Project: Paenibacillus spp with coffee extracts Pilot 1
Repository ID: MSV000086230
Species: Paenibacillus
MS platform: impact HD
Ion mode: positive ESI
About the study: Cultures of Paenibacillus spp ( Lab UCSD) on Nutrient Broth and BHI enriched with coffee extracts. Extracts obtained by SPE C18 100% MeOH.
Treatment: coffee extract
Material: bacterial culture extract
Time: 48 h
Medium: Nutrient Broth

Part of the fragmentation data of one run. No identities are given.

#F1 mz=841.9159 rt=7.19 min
841.9161 999
840.3275 407
840.0806 227
825.8259 212
826.0718 187
825.5707 130
826.3223 122
822.5696 113
826.5730 90
822.9083 73
822.2309 70
823.5743 60
117.0644 52
839.8317 46
415.9326 44
826.8292 44
757.5233 41
438.7823 39
467.3061 39
240.9494 36
782.5366 35
438.2796 31
186.1019 30
554.3668 29
839.5782 29
797.7869 28
798.2891 28
467.8045 27
823.2259 27
612.9148 26
389.2408 26
797.2976 25
825.9053 25
409.2610 25
496.3194 25

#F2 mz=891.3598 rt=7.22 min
891.3626 999
841.9148 106
842.2526 68
158.9404 65
415.1389 65
841.5894 55
840.3204 48
842.5698 47
226.9379 40
861.2563 39
685.4246 37
842.9077 35
888.3956 31
228.9713 30
587.5468 29

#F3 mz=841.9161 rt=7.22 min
841.9156 999
840.3272 429
825.8188 293
826.0701 258
840.0794 248
826.3257 177
825.5722 130
822.5656 94
822.9031 65
467.2993 51
822.2253 49
827.0804 43
240.9518 41
826.8170 39
823.5729 36
254.9678 35
797.3017 34
670.4534 33
823.8099 33
838.5628 33
551.3708 32
826.6069 30
409.2583 28
454.9517 27
525.3496 26
554.3646 25
415.9458 23
737.5034 23
612.4084 23
244.1504 23
438.2809 22
826.5641 22
795.5424 22
798.3152 21
757.5161 21
758.0257 21

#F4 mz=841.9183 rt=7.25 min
841.9183 999
840.3290 415
826.0760 266
825.8167 252
825.5713 237
840.0851 205
826.3196 161
822.5758 84
826.5718 75
822.2377 72
822.9008 51
409.2608 39
823.2430 38
554.3677 38
797.0662 36
838.9556 34
496.3259 32
493.3256 31
797.7971 31
435.2803 31
826.8268 30
688.4476 29
797.5392 29
99.0520 29
839.8812 28
827.0850 27
699.9738 26
795.5533 24
467.3002 24
641.9516 23
240.9511 23
839.5460 23
758.5341 23
786.5317 22
782.5335 22

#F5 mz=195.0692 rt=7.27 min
138.0421 999
110.0439 262
195.0690 236
123.0174 126
69.0115 43
154.0496 26
109.0105 24
97.0125 23

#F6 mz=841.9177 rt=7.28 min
841.9183 999
840.3329 539
840.0819 271
825.8199 265
826.0782 254
826.3192 194
826.5713 188
825.5726 171
822.5724 71
826.8290 63
838.5673 60
822.2367 51
525.8519 42
822.9098 41
525.3445 34
214.9531 34
496.3255 34
823.2304 33
797.5580 32
758.0136 31
467.3090 30
670.4355 28
415.9360 26
699.4810 26
798.0446 26
583.4031 25
473.9846 24
769.9312 24
835.5754 22
438.2845 21
493.3319 21
757.5372 21
447.2880 20
228.9696 20
254.9720 20
686.4556 20

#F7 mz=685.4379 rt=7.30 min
685.4377 999
519.2559 20
186.9760 10
214.9509 8
520.2612 7
104.9641 6
228.9639 6
254.9696 5

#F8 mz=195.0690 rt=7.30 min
138.0415 999
195.0686 351
110.0428 224
123.0162 130
83.0286 69
98.0298 38
109.0131 38
139.0439 33
169.1134 26
81.0131 23
163.0396 23

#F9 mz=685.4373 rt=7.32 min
685.4371 999
519.2545 17
214.9510 10
186.9768 10
520.2628 10
104.9654 9
240.9500 6
184.8686 6
683.4287 6

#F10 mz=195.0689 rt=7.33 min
138.0419 999
195.0689 200
110.0433 151
123.0171 132
83.0288 110
111.0259 37
109.0135 29
69.0108 24

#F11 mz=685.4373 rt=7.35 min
685.4375 999
519.2556 14
214.9505 8
172.9608 7
186.9763 7
228.9651 5

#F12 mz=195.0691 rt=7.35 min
138.0417 999
195.0691 224
123.0174 189
110.0435 146
83.0301 82
109.0123 53
98.0293 23

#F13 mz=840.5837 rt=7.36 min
840.5834 999
826.0737 598
825.8196 509
826.3219 475
826.5754 275
825.5703 255
837.5798 111
728.4930 96
838.0722 93
797.0430 92
822.5697 91
837.8261 84
837.3317 69
409.2613 68
554.3716 65
837.0801 61
797.7854 61
435.2807 58
467.2982 55
797.5485 55
438.2828 53
228.9640 52
782.2902 50
823.2411 50
686.4438 49
826.8222 47
836.5832 47
583.3972 46
687.4458 46
496.3171 46
822.9152 46
822.2262 45
823.3299 43

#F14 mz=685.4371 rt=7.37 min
685.4376 999
519.2597 20
184.8702 9
172.9577 7
186.9778 7
104.9647 7
240.9507 6
520.2534 6

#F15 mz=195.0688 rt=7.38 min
138.0419 999
195.0685 191
110.0437 163
123.0170 69
83.0292 57
109.0123 42
139.0467 33

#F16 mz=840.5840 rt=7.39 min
840.5794 999
825.8244 695
826.3223 606
826.0717 577
825.5699 329
826.5678 248
687.4420 154
838.0754 144
837.3282 136
837.8174 130
228.9671 128
796.5453 118
822.5677 106
474.3118 103
836.8220 103
797.7875 101
641.4297 95
782.2896 95
838.3250 93
837.0748 91
728.5043 90
823.2297 87
822.8965 83
826.8174 83
525.8600 81
822.2394 79
808.5512 79
798.2866 72
679.4651 71
826.8962 70
686.4416 67
214.9536 67
117.0666 65
157.0798 63
244.1503 60
583.3939 60

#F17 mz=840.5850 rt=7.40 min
840.5806 999
825.8213 607
826.0723 477
825.5702 335
826.3242 276
826.5711 136
837.0715 120
836.8124 94
826.8287 90
837.3287 88
496.3336 87
822.9039 75
837.4501 73
686.4357 73
467.3018 69
823.5756 69
838.0530 67
583.3930 64
838.5662 64
822.5703 63
783.0349 61
782.5583 60
796.8030 59
687.4427 58
701.4385 58
797.0460 56
797.3019 52
822.2383 52
837.5728 52
838.4336 49
786.5231 47
837.8315 47
796.5526 46
409.2598 45
493.3171 43
584.0587 42

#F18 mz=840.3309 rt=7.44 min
840.3309 999
825.8235 560
826.0670 540
826.3242 445
825.5688 428
826.5729 181
837.0827 169
837.3362 106
836.5807 94
687.4421 85
822.5652 80
836.8369 77
837.5823 71
686.4443 69
797.3052 67
796.8047 66
583.3879 64
438.2742 63
670.4484 61
837.8250 58
409.2687 53
823.5730 50
532.0189 47
837.4769 47
795.5434 44
797.0474 43
822.2315 42
474.3104 42
826.8153 41
554.8732 40
380.2384 40
838.0798 40
628.7550 39
797.5498 37
228.9688 36

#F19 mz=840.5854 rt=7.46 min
840.5834 999
825.8257 664
826.0709 607
826.3271 548
825.5712 487
826.5713 215
837.8241 127
826.8331 113
687.4459 112
836.8370 108
409.2637 106
838.5732 104
838.0640 102
837.0789 97
837.3143 97
467.3016 91
823.0441 85
797.5326 83
837.4517 82
798.0427 77
787.0505 76
240.9515 75
679.4625 74
837.5745 73
172.9577 73
554.8674 72
782.5396 72
612.4008 69
438.2797 68
686.4457 66
513.0084 62
447.2910 61
797.0344 58
493.3176 58
389.2447 57
823.8066 55

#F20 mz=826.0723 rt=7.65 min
826.0729 999
686.4366 138
822.5714 103
823.5600 99
823.3102 74
782.0351 60
782.5347 59
822.8995 56
438.2838 52
783.0368 51
782.2925 51
823.8066 50
823.0574 46
435.2787 44
687.4408 38
240.9500 38
824.0516 37
416.2680 36
254.9725 35
808.5417 35
554.8740 34
493.3270 33
496.3245 32
415.9308 32
200.9350 30
525.8448 29
172.9571 29
796.9488 29
532.0165 28
699.9824 28
519.2536 28
551.7121 28
513.0043 28
583.3933 26
584.0629 26
822.2388 26

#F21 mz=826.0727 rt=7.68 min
826.0714 999
686.4407 135
823.5565 130
823.3082 105
782.5465 77
823.8035 76
240.9547 74
822.5580 73
782.0402 70
822.8963 69
824.0512 66
823.0479 52
473.9753 51
824.5566 48
512.6664 47
554.3702 46
782.7999 44
525.3633 43
687.4510 42
612.4127 42
64.9446 41
435.2841 41
824.3192 39
583.3957 38
807.8130 37
409.7588 37
416.2713 36
496.3198 36
513.0088 35
787.0380 35
670.9620 34
454.9544 34
458.3127 34
783.0357 34
254.9677 33
409.2492 33

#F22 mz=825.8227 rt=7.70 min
825.8227 999
686.4383 163
824.0627 75
822.5710 72
823.3008 70
782.5404 67
823.5582 63
474.3074 61
435.2791 61
823.8082 49
823.0658 49
822.3220 47
172.9565 42
454.9666 42
796.5480 42
811.5565 41
513.0101 39
467.3025 37
728.4891 37
782.0341 36
822.9097 34
583.3924 34
699.4770 33
525.3502 33
824.3030 33
685.4377 31
822.8049 31
214.9538 30
811.0579 29
687.4462 28
758.0170 28
782.7925 28
728.9993 28
496.3256 27
670.4693 27
786.5341 26

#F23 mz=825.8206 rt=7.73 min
825.8198 999
686.4384 181
822.5762 70
823.5648 56
823.0562 55
787.0447 53
823.8003 51
782.5432 46
493.3278 45
822.8995 45
687.4442 44
782.7991 42
104.9642 42
554.8876 41
699.4810 38
811.5537 38
782.2807 37
812.3022 37
551.3749 36
409.2552 33
612.4216 33
808.5555 33
812.5538 33
583.8896 33
493.6551 32
728.5057 32
811.3068 31
782.0326 31
228.9767 30
822.2189 30
609.4101 29
823.3329 29
685.4350 29
467.2998 29
512.6719 27
758.0192 27

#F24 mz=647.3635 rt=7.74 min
647.3625 999
176.0472 33
214.9513 26
228.9648 23
172.9581 18
186.9745 16
104.9646 16
184.8688 13
645.5114 13
268.9847 10
90.9461 9
240.9520 9
252.8642 9
162.0284 9
166.9889 8
645.3490 8
519.2626 8

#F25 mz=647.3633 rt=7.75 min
647.3647 999
608.4187 36
186.9756 31
214.9483 28
104.9638 24
172.9580 22
176.0450 16
176.9958 13
645.5421 13
228.9663 12
254.9664 12
645.3340 11
499.3668 11
645.4968 11
240.9482 10
226.9314 10

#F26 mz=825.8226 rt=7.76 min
825.8193 999
686.4333 140
822.5620 64
782.2806 63
823.5562 60
823.3053 57
823.0519 57
687.4371 52
583.3896 47
254.9686 44
823.7923 40
415.9265 39
782.5433 38
685.4415 37
822.9009 34
812.5473 34
783.0364 34
240.9507 33
438.2776 33
670.4526 33
787.0369 30
809.3066 29
790.9341 29
554.3638 27
782.0231 27
796.5423 26
273.1777 26
822.2213 25
494.3205 24
513.0070 24
813.0460 24
661.4467 23
822.1811 23
758.0258 22
823.9506 22
493.3210 22

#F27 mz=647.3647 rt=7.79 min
647.3636 999
608.4168 97
609.4225 39
172.9575 38
254.9712 22
186.9753 21
240.9536 20
176.0438 19
90.9461 19
104.9630 18
214.9519 16
200.9368 13
175.0163 12
645.5187 12
519.2638 11

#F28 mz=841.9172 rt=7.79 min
841.9175 999
840.3318 583
840.0795 397
826.0708 335
825.8201 291
826.3242 218
825.5707 174
826.5732 107
826.8254 58
839.8378 47
827.0767 39
796.7968 39
823.0665 35
554.3697 31
780.5609 28
823.5609 28
554.8657 24
839.7794 24
467.8033 23
497.3397 23
186.9746 23
823.8097 23
797.0498 23
796.5479 22
172.9564 22
838.3231 22
838.0646 22
380.2375 21
493.6591 21
570.7122 21
816.5777 21
474.3111 21
831.0568 21
590.4005 20
728.4900 20
612.9110 20

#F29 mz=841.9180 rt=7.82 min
841.9173 999
840.3294 561
840.0803 327
826.0727 323
825.8189 291
826.3223 232
825.5706 194
826.5707 120
826.8243 76
838.5621 49
513.0057 40
797.0468 40
838.3049 38
380.2367 37
496.3309 37
254.9716 32
554.3718 31
827.0735 30
826.1525 27
780.5660 26
641.4304 25
176.0472 24
839.7911 24
438.2773 23
823.3187 21
670.4476 20
493.6610 19
786.5445 19
839.5280 19
728.9990 19
823.5738 19
371.2292 18
612.4135 18
827.3040 18
670.9550 17
679.4473 17

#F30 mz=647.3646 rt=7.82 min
647.3625 999
608.4183 440
104.9649 144
172.9582 133
609.4212 117
645.5500 88
184.8685 84
186.9773 61
254.9659 54
176.9916 46
240.9557 43
218.9992 41
214.9512 41
226.9262 40
585.5263 40
176.0427 40

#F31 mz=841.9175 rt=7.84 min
841.9157 999
840.3326 710
825.8240 393
840.0796 363
826.0723 361
826.3267 253
825.5750 197
826.5720 180
826.8217 60
512.6740 52
525.3456 47
838.3120 38
467.3008 38
554.3741 31
796.7997 30
780.5583 29
797.0538 28
797.2971 28
493.9912 27
838.0727 27
583.3952 27
823.0564 26
612.9178 26
641.4265 26
228.9674 25
839.8230 25
438.2824 24
473.9724 24
254.9659 24
838.5461 24
176.0475 23
612.4066 23
371.2323 23
823.3067 22
670.4598 22
827.3281 22

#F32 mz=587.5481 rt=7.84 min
587.5471 999
519.2578 335
520.2612 128
104.9646 53
585.5184 41
172.9566 37
176.0447 34
585.4523 33
521.2570 27
214.9487 20
175.0120 20
90.9466 19
474.3068 17
530.3670 16
186.9731 14
205.0284 13
107.9378 12

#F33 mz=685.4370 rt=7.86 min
685.4357 999
519.2548 12
647.3627 10
104.9651 7
520.2630 6
254.9680 6

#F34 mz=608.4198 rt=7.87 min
608.4194 999
104.9641 59
240.9508 39
254.9673 32
176.0461 26
172.9572 24
605.4207 23
214.9507 19
184.8666 15
186.9751 15
323.1462 15
160.9969 14
90.9489 13
132.9634 13
310.2985 13

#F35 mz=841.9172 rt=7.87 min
841.9147 999
840.3327 690
840.0819 495
825.8190 338
826.0710 334
826.3253 251
825.5688 214
826.5718 161
826.8177 62
467.3044 45
525.3518 44
728.4957 41
757.5143 37
797.3116 33
839.5682 31
512.6700 30
670.4639 30
838.3254 30
641.4385 30
780.5544 28
838.8203 28
826.2266 28
825.3315 27
409.2610 27
254.9655 26
796.8056 26
838.0684 26
699.4821 26
840.1806 26
782.2974 25
291.2070 24
787.0411 24
802.2918 23
827.0491 23
612.4129 22
584.3895 22

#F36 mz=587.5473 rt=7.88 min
587.5478 999
519.2572 342
520.2617 110
104.9635 58
585.4506 43
186.9759 42
176.0445 41
254.9671 31
521.2565 22
585.5205 21
172.9597 17
64.9427 16
184.8698 16
371.1577 15
584.3124 15
240.9048 14

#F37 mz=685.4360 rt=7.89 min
685.4346 999
172.9590 13
519.2601 9
520.2607 8
176.0430 6
186.9761 6
683.3384 5
647.3591 5

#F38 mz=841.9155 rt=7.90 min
841.9135 999
840.3320 801
826.0675 500
840.0823 403
825.8189 402
826.3192 255
825.5692 200
826.5695 160
839.8315 74
826.8173 68
496.3242 60
583.3865 57
827.0680 53
838.5713 52
467.3048 47
554.3710 45
254.9674 45
551.7042 39
473.9737 37
172.9575 37
525.8520 37
728.4949 36
796.5530 35
838.3025 34
840.1596 32
467.8071 32
512.6675 31
839.5685 31
825.9526 30
796.7983 30
438.2785 30
825.7546 30
532.3453 29
699.4794 29
802.0395 29
797.5574 28

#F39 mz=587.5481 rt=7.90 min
587.5452 999
519.2576 419
520.2617 162
172.9589 60
585.4504 56
186.9733 48
104.9652 45
176.0447 39
240.9490 31
90.9478 28
184.8664 28
521.2620 24
176.9958 21
254.9697 19
132.9612 18
497.2736 15
530.3700 15

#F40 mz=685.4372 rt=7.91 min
685.4366 999
519.2586 12
647.3585 9
186.9774 7
172.9612 7
104.9637 6
